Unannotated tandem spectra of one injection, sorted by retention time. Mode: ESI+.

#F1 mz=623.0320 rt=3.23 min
m/z = 125.9953, 269.9387, 287.9483, 289.9429, 291.9387, 321.1313, 331.9532, 333.9496, 351.9610, 353.9560, 373.9644, 393.9697, 395.9667, 413.9753, 415.9733, 455.9863, 457.9823, 475.9935, 477.9886, 478.9862, 540.0057, 541.0087, 558.0161, 559.0194, 623.0319
Rel. Int. = 4, 3, 4, 7, 4, 4, 13, 4, 8, 4, 5, 20, 5, 14, 13, 18, 6, 22, 39, 5, 100, 12, 33, 4, 97

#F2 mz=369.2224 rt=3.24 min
m/z = 100.1190, 110.0778, 114.1325, 120.0794, 129.0721, 147.0833, 149.0584, 166.0886, 175.1178, 177.0162, 178.0552, 179.1070, 185.1028, 214.0893, 215.1369, 217.1178, 219.0997, 221.0899, 223.1116, 224.0829, 231.1126, 233.0813, 234.1133, 243.1433, 245.1033, 247.0973, 249.1578, 261.0725, 271.1681, 272.1761, 287.1255, 288.1227, 302.2203, 325.1168, 338.0801, 367.1166
Rel. Int. = 19, 6, 100, 5, 9, 7, 7, 7, 18, 18, 12, 5, 6, 11, 6, 6, 7, 7, 7, 5, 12, 5, 7, 9, 6, 7, 6, 8, 6, 7, 15, 6, 13, 7, 5, 72

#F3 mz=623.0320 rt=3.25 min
m/z = 269.9357, 287.9477, 289.9429, 290.9277, 291.9385, 311.9453, 331.9536, 333.9495, 351.9598, 353.9551, 373.9638, 391.9731, 393.9700, 395.9669, 413.9759, 415.9725, 455.9868, 457.9828, 475.9926, 477.9889, 478.9863, 540.0050, 541.0089, 558.0157, 559.0183, 623.0319
Rel. Int. = 4, 4, 8, 4, 5, 4, 14, 5, 9, 6, 4, 4, 24, 5, 16, 15, 22, 7, 25, 40, 4, 100, 13, 33, 4, 94

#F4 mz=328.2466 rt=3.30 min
m/z = 100.1172, 114.1322, 115.1360, 175.1212, 185.1060, 185.1659, 199.1815, 227.1769, 271.1766, 288.2039
Rel. Int. = 9, 100, 9, 15, 11, 6, 15, 7, 5, 6

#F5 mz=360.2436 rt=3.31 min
m/z = 100.1184, 105.0770, 114.1330, 115.1381, 120.0852, 128.1098, 130.1255, 131.0891, 133.1072, 136.0783, 141.1058, 145.1061, 156.1097, 157.1058, 158.0974, 163.0775, 165.1074, 173.0980, 173.1358, 175.1200, 185.1058, 186.1077, 191.1440, 199.1808, 201.1362, 209.1623, 219.1387, 233.1669, 237.1557, 253.1657, 255.0659, 261.1580, 277.1565, 281.1158, 285.1895, 302.2156
Rel. Int. = 31, 5, 100, 9, 22, 5, 40, 12, 7, 6, 3, 5, 6, 4, 3, 4, 8, 5, 15, 21, 12, 3, 4, 26, 4, 5, 3, 15, 4, 4, 3, 7, 16, 5, 9, 13

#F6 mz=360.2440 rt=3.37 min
m/z = 100.1173, 114.1322, 115.1355, 136.0791, 175.1207, 185.1048, 249.1602, 250.1632, 253.1677, 277.1550, 285.1910, 302.2193
Rel. Int. = 32, 100, 7, 23, 12, 10, 21, 4, 3, 7, 5, 9

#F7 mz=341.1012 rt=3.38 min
m/z = 100.1169, 101.1211, 114.0944, 114.1323, 116.0754, 120.0846, 121.0890, 130.1038, 142.0875, 158.0943, 175.1207, 176.1237, 185.1063, 186.1047, 233.1654, 234.1695, 235.0762, 239.0718, 249.0904, 252.0800, 253.0846, 261.1670, 266.0588, 271.1756, 272.1804, 281.0828, 282.0892, 288.2066, 289.2045, 294.0894, 295.0950, 296.0997
Rel. Int. = 30, 7, 13, 100, 4, 78, 17, 3, 6, 5, 28, 6, 14, 4, 35, 8, 4, 22, 5, 3, 11, 4, 5, 7, 4, 16, 3, 15, 5, 11, 12, 3

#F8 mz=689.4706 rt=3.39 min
m/z = 114.1322, 115.1348, 175.1203, 185.1047, 227.1785, 261.1968, 271.1766, 288.2023, 289.1914, 290.1938, 357.2176, 374.2785, 401.2882, 402.2738, 403.2777, 515.3578, 516.3623, 689.4707
Rel. Int. = 49, 4, 9, 6, 2, 7, 2, 7, 18, 3, 3, 2, 2, 33, 8, 20, 7, 100

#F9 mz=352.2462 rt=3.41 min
m/z = 100.1172, 101.1220, 114.1322, 115.1361, 120.0847, 128.1113, 156.1050, 175.1212, 185.1044, 233.1656, 234.1696, 253.1653, 261.1607, 285.1906, 302.2182
Rel. Int. = 27, 4, 100, 8, 17, 4, 4, 22, 12, 35, 5, 3, 8, 7, 13

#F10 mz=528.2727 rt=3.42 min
m/z = 100.1190, 114.1324, 126.0314, 127.0378, 131.0877, 175.1190, 184.0918, 185.0992, 186.1057, 187.0984, 229.0891, 233.1673, 235.1654, 374.2433, 407.1996, 484.2805, 485.2865, 486.2800
Rel. Int. = 4, 13, 3, 13, 4, 3, 42, 100, 29, 4, 4, 3, 3, 4, 4, 34, 7, 4

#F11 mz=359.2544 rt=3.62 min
m/z = 100.1182, 114.1330, 120.0843, 128.1467, 158.1159, 169.1064, 175.1190, 184.1136, 185.1037, 189.1301, 199.1206, 209.1339, 217.1187, 221.0828, 233.1660, 240.0747, 249.0977, 261.1603, 267.0623, 268.0935, 277.0898, 279.0709, 280.0658, 281.1927, 282.0775, 283.0870, 285.1875, 292.0340, 297.1958, 302.2172, 309.1071, 311.1948, 341.2118, 342.0700, 342.2129, 357.1241
Rel. Int. = 47, 100, 24, 50, 9, 9, 30, 20, 13, 12, 9, 11, 9, 20, 34, 15, 8, 12, 9, 9, 8, 11, 9, 15, 12, 28, 11, 9, 17, 32, 9, 12, 24, 8, 11, 11

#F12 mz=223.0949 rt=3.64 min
m/z = 97.0664, 108.9662, 109.1052, 110.1075, 113.0452, 117.0763, 121.0692, 131.9772, 135.0838, 136.0427, 136.1181, 139.0582, 140.0562, 146.0773, 146.1021, 148.1268, 150.0937, 152.1097, 153.0560, 165.0177, 173.0415, 176.0234, 177.0591, 178.0788, 179.0051, 182.1276, 183.1228, 193.8331, 194.0844, 195.0876, 196.0996, 208.0403, 209.0638, 213.0172
Rel. Int. = 36, 25, 19, 31, 21, 18, 16, 19, 16, 19, 27, 16, 19, 22, 30, 18, 60, 34, 24, 16, 24, 16, 31, 40, 31, 22, 17, 20, 25, 100, 43, 17, 19, 16

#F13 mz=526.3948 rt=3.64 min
m/z = 114.1318, 118.1268, 197.1670, 199.1819, 200.1843, 215.1764, 216.1802, 227.1757, 302.1517, 312.2283
Rel. Int. = 10, 8, 6, 22, 3, 100, 13, 18, 5, 4

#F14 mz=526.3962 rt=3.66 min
m/z = 100.1179, 114.1327, 118.1274, 175.1183, 185.0999, 197.1636, 199.1817, 200.1871, 215.1764, 216.1790, 221.0816, 227.1757, 228.1784, 312.2300
Rel. Int. = 4, 10, 10, 4, 3, 3, 26, 4, 100, 17, 4, 24, 5, 3

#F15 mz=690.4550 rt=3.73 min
m/z = 114.1323, 115.1361, 210.1520, 227.1781, 261.1967, 272.1603, 289.1906, 290.1949, 357.2197, 374.2799, 402.2735, 403.2781, 404.2772, 515.3584, 516.3603, 517.3685, 690.4492
Rel. Int. = 100, 11, 6, 6, 15, 5, 61, 9, 7, 5, 94, 29, 4, 83, 26, 4, 6

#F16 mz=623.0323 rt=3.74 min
m/z = 269.9360, 287.9464, 289.9425, 290.9267, 291.9394, 311.9483, 329.9577, 331.9538, 333.9483, 351.9587, 353.9560, 373.9648, 393.9702, 395.9666, 413.9771, 415.9730, 455.9873, 457.9835, 475.9930, 477.9884, 478.9890, 540.0051, 541.0074, 558.0159, 559.0190, 623.0317
Rel. Int. = 4, 4, 7, 4, 4, 4, 4, 12, 4, 9, 5, 4, 20, 4, 14, 15, 21, 5, 22, 43, 5, 98, 13, 35, 4, 100

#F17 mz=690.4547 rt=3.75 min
m/z = 114.1320, 115.1355, 210.1501, 227.1766, 261.1962, 272.1652, 289.1420, 289.1903, 290.1928, 357.2149, 374.2734, 402.2748, 403.2795, 515.3577, 516.3603, 517.3621, 690.4490
Rel. Int. = 100, 8, 7, 9, 21, 5, 4, 57, 8, 6, 4, 85, 20, 69, 16, 4, 6

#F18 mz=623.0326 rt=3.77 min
m/z = 287.9486, 289.9443, 329.9565, 331.9535, 333.9511, 351.9601, 353.9578, 391.9759, 393.9704, 395.9671, 413.9771, 415.9709, 455.9863, 457.9824, 475.9928, 477.9888, 478.9875, 540.0062, 541.0080, 558.0162, 559.0176, 623.0316
Rel. Int. = 5, 6, 4, 11, 4, 9, 4, 4, 20, 4, 13, 15, 20, 6, 21, 38, 4, 95, 11, 34, 4, 100

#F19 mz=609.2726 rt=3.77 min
m/z = 157.1040, 175.0782, 189.1299, 199.1129, 201.1264, 203.0715, 203.1079, 211.1449, 217.1241, 221.0820, 221.1165, 222.0851, 227.1077, 235.1341, 245.1171, 246.1223, 263.1272, 264.1323, 281.1384, 282.1417
Rel. Int. = 3, 5, 4, 6, 3, 21, 5, 3, 14, 100, 4, 13, 5, 7, 31, 6, 21, 4, 12, 3

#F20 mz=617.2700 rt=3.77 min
m/z = 126.0948, 159.0806, 175.0766, 177.0937, 185.1013, 189.1257, 199.1148, 203.0729, 204.0726, 217.1239, 221.0813, 222.0843, 227.1100, 231.1149, 245.1167, 249.1246, 250.1278, 263.1273, 264.1307, 281.1393, 291.1353, 292.1357, 295.1299, 319.1481, 320.1522, 321.1356, 333.9418, 337.1396, 393.9718, 413.9724, 455.9888, 457.9865, 477.9875, 540.0063, 558.0141, 576.3083
Rel. Int. = 42, 6, 10, 6, 7, 6, 13, 31, 8, 25, 56, 12, 6, 10, 51, 75, 10, 29, 7, 14, 100, 15, 9, 53, 13, 18, 7, 7, 11, 7, 13, 10, 24, 31, 18, 6

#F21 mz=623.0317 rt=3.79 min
m/z = 269.9362, 287.9471, 289.9433, 291.9400, 329.9590, 331.9532, 351.9589, 353.9548, 393.9689, 395.9659, 413.9749, 415.9728, 455.9861, 457.9821, 475.9924, 477.9891, 478.9897, 540.0051, 541.0084, 558.0157, 559.0211, 623.0320
Rel. Int. = 4, 4, 6, 4, 4, 10, 8, 4, 19, 4, 13, 14, 17, 5, 21, 36, 4, 94, 12, 30, 4, 100

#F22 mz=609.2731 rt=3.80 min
m/z = 157.1023, 169.1351, 182.1180, 183.1498, 197.1305, 198.1329, 199.1149, 203.0709, 204.0845, 211.1484, 215.1750, 217.1211, 221.0819, 222.0842, 226.1076, 235.1368, 245.1158, 246.1165, 263.1270, 264.1317, 281.1371, 289.1418, 290.1485, 310.2109, 311.2162, 315.1520, 324.2300, 372.2117, 395.2620, 396.2655, 400.2060, 402.2206, 453.2720, 471.2806, 481.2698, 499.2771
Rel. Int. = 11, 21, 6, 8, 73, 9, 10, 15, 10, 8, 24, 16, 100, 13, 10, 10, 19, 7, 16, 10, 13, 34, 7, 87, 23, 10, 8, 22, 30, 7, 40, 6, 7, 54, 8, 52

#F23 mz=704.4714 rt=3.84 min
m/z = 100.1176, 114.1321, 115.1353, 224.1655, 241.1921, 261.1963, 286.1753, 289.1908, 290.1953, 303.2038, 371.2322, 374.2787, 402.2742, 403.2774, 404.2825, 529.3735, 530.3767, 531.3798, 704.4750
Rel. Int. = 7, 74, 6, 5, 6, 18, 3, 53, 10, 11, 6, 5, 100, 27, 3, 81, 30, 6, 6

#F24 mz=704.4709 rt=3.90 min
m/z = 100.1178, 114.1322, 115.1357, 156.1035, 224.1653, 241.1927, 261.1963, 262.1979, 286.1741, 289.1907, 290.1945, 303.2008, 371.2320, 374.2770, 402.2736, 403.2766, 404.2785, 529.3738, 530.3764, 531.3813, 704.4682
Rel. Int. = 5, 100, 8, 3, 6, 5, 16, 4, 4, 52, 10, 11, 6, 3, 93, 25, 3, 69, 21, 5, 4

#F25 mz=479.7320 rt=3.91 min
m/z = 110.0766, 114.0960, 114.1345, 120.0845, 156.0804, 157.0794, 159.1149, 160.1185, 185.0668, 187.1094, 188.0721, 205.0985, 209.1382, 219.1509, 237.1351, 269.1080, 270.1113, 296.1441, 304.1435, 305.1432, 327.1144, 332.1396, 333.1426, 334.1451, 342.1519, 344.1386, 372.1366, 384.2020, 417.1820, 431.2068, 432.2011
Rel. Int. = 19, 9, 4, 7, 4, 8, 100, 6, 3, 4, 16, 4, 4, 4, 5, 9, 3, 3, 22, 7, 5, 29, 8, 3, 8, 10, 3, 4, 4, 11, 3

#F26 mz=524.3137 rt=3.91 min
m/z = 126.0266, 127.0364, 185.0997, 186.1068, 187.1118, 188.1062, 219.1374, 230.0964, 231.0990, 403.2399, 462.3089, 480.3208
Rel. Int. = 5, 17, 100, 60, 6, 3, 3, 31, 5, 11, 3, 5

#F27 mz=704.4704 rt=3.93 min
m/z = 100.1166, 114.1324, 115.1358, 176.1033, 224.1643, 241.1910, 261.1952, 262.1955, 286.1765, 289.1907, 290.1930, 303.2022, 335.1476, 341.1917, 371.2330, 374.2812, 402.2738, 403.2773, 404.2842, 529.3735, 530.3752, 531.3815, 704.4745
Rel. Int. = 9, 92, 9, 4, 7, 9, 24, 4, 6, 62, 10, 12, 5, 3, 6, 6, 100, 23, 4, 76, 26, 6, 7

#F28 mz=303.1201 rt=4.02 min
m/z = 107.0889, 125.0643, 128.0706, 133.0279, 133.1026, 146.0654, 151.0436, 152.0661, 169.1037, 177.0184, 179.0442, 185.0620, 188.1469, 193.0812, 200.0781, 201.1554, 202.1041, 203.0674, 213.0554, 227.0681, 232.0665, 241.1231, 242.1141, 246.1720, 247.1669, 255.0612, 256.0653, 257.1147, 265.0532, 265.1782, 273.0716, 283.0583, 284.0637, 284.1364, 285.1064, 303.1190
Rel. Int. = 12, 4, 4, 5, 4, 5, 4, 3, 3, 3, 3, 8, 3, 9, 4, 3, 3, 4, 12, 6, 3, 10, 3, 3, 4, 4, 4, 3, 4, 3, 3, 21, 8, 5, 6, 100

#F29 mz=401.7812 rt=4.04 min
m/z = 114.1327, 115.1339, 120.0860, 175.1198, 185.1010, 203.0740, 211.1480, 221.0805, 233.1673, 234.1672, 239.1491, 253.1684, 261.1560, 271.1723, 288.2040, 289.1556, 289.1996, 298.1854, 374.2426, 375.2399, 400.2396
Rel. Int. = 100, 5, 16, 5, 5, 7, 3, 8, 30, 4, 7, 4, 9, 7, 15, 3, 4, 13, 20, 5, 3

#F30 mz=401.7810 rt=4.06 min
m/z = 114.1319, 115.1349, 119.0905, 120.0862, 133.1046, 145.1038, 157.1037, 161.0976, 173.0986, 175.1177, 185.1028, 187.1109, 191.1089, 199.1119, 209.1328, 211.1445, 223.1488, 227.1387, 233.1652, 241.1559, 250.1710, 251.1800, 255.1767, 261.1632, 263.1689, 267.1758, 268.1794, 269.1911, 285.1834, 288.2014, 289.1927, 298.1869, 349.2569, 366.1809, 374.2416, 399.2095
Rel. Int. = 100, 12, 4, 15, 5, 6, 9, 5, 16, 8, 7, 6, 9, 8, 14, 5, 8, 5, 22, 4, 10, 5, 6, 8, 4, 12, 5, 10, 7, 12, 5, 8, 6, 5, 25, 5

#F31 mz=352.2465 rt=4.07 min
m/z = 95.0945, 97.1060, 100.1178, 114.1315, 115.1361, 116.0749, 120.0836, 128.1095, 137.0596, 143.1093, 147.1075, 157.1052, 158.1108, 173.0628, 175.1198, 185.1024, 202.1096, 232.1427, 233.1658, 234.1715, 246.1086, 251.1764, 253.1644, 261.1237, 261.1635, 262.1650, 263.1593, 281.0798, 285.1996, 286.1941, 291.1234, 296.0637, 302.2195, 333.2188, 350.2519
Rel. Int. = 3, 3, 42, 100, 12, 3, 21, 7, 3, 3, 4, 13, 4, 5, 24, 16, 4, 4, 32, 4, 3, 4, 4, 3, 10, 4, 3, 4, 12, 3, 3, 4, 10, 3, 9

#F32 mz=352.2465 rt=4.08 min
m/z = 100.1172, 114.1319, 115.1374, 120.0840, 121.1049, 128.1115, 159.1219, 168.0884, 175.1198, 185.1032, 225.1248, 233.1651, 261.1633, 279.0669, 285.1936, 296.0626, 302.2173
Rel. Int. = 37, 100, 13, 16, 4, 6, 3, 3, 14, 12, 3, 17, 7, 3, 5, 10, 8

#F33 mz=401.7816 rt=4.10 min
m/z = 97.0695, 114.1313, 119.0896, 120.0842, 135.0874, 145.1055, 159.1225, 171.1174, 172.1259, 173.0997, 175.1115, 187.1475, 191.1051, 195.1190, 207.1095, 213.1264, 223.1488, 227.1449, 229.1608, 233.1426, 233.1662, 234.1691, 235.1507, 256.1786, 257.1906, 261.1582, 266.1669, 267.1747, 271.1768, 287.2018, 288.2021, 343.2202, 344.2370, 365.2506, 374.2465, 399.2576
Rel. Int. = 18, 100, 8, 9, 12, 12, 10, 25, 13, 9, 20, 10, 8, 10, 9, 10, 8, 31, 53, 10, 18, 8, 8, 9, 8, 11, 9, 19, 9, 8, 14, 10, 10, 8, 21, 19

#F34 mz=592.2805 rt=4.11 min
m/z = 100.1169, 114.1321, 115.1367, 175.1194, 231.0157, 233.1625, 261.1578, 289.1898, 302.2178, 388.2597, 389.2620, 402.2728, 562.3680, 563.3755, 592.2758
Rel. Int. = 8, 100, 7, 5, 3, 6, 5, 4, 4, 13, 5, 4, 25, 8, 4

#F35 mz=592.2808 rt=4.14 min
m/z = 100.1168, 114.1323, 115.1346, 175.1205, 185.1068, 231.0146, 233.1659, 261.1632, 289.1868, 388.2585, 389.2583, 402.2739, 415.2942, 562.3681, 563.3771, 592.2850
Rel. Int. = 13, 100, 10, 10, 4, 4, 5, 4, 4, 16, 5, 4, 3, 24, 11, 5

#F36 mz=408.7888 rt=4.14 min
m/z = 100.1178, 101.1220, 114.1322, 115.1367, 120.0851, 175.1207, 185.1036, 233.1669, 234.1667, 253.1666, 261.1621, 285.1927, 288.2036, 298.1827, 327.2089, 388.2558, 389.2584
Rel. Int. = 33, 4, 100, 9, 10, 6, 6, 17, 5, 3, 8, 3, 14, 7, 3, 26, 5

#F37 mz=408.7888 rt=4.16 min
m/z = 100.1182, 114.1326, 115.1349, 120.0840, 128.1104, 185.1057, 233.1646, 234.1705, 253.1634, 261.1598, 288.2033, 298.1884, 302.2192, 388.2591, 389.2576
Rel. Int. = 24, 100, 7, 8, 4, 5, 19, 5, 4, 9, 14, 6, 5, 25, 5

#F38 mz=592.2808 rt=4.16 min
m/z = 100.1166, 114.1323, 115.1359, 120.0851, 177.0962, 203.0751, 217.1309, 221.0831, 233.1633, 245.1201, 253.1666, 261.1633, 285.1884, 302.2206, 339.1054, 388.2621, 389.2586, 562.3700, 563.3818, 589.2237
Rel. Int. = 15, 100, 8, 4, 3, 5, 3, 4, 10, 4, 3, 7, 4, 3, 3, 12, 6, 24, 8, 3

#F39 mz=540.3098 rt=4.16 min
m/z = 126.0278, 127.0371, 185.0999, 186.1071, 187.1030, 217.1285, 229.0907, 230.0962, 236.1217
Rel. Int. = 3, 8, 100, 25, 6, 4, 5, 19, 5

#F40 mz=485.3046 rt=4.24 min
m/z = 100.1181, 101.1193, 114.1320, 120.0851, 128.1104, 156.1061, 157.1066, 175.1207, 185.1053, 187.0540, 199.1114, 203.0746, 205.0655, 217.1231, 221.0817, 222.0851, 224.1688, 233.1673, 235.1321, 245.1200, 247.1819, 261.1603, 263.1305, 275.1747, 276.1763, 289.1868, 302.2158, 303.1170, 371.2384, 374.2452, 388.2566, 389.2616, 415.3048, 438.2197, 455.2511, 465.2332
Rel. Int. = 100, 9, 81, 13, 8, 8, 9, 25, 11, 10, 16, 21, 8, 17, 72, 8, 9, 32, 11, 26, 32, 9, 16, 40, 7, 8, 18, 9, 9, 20, 47, 13, 10, 13, 51, 8

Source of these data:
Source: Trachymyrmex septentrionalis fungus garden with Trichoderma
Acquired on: impact
Treatment: Trichoderma sp. JKS1884
Material: fungus garden
Extract: dichloromethane-methanol 2:1
Dataset: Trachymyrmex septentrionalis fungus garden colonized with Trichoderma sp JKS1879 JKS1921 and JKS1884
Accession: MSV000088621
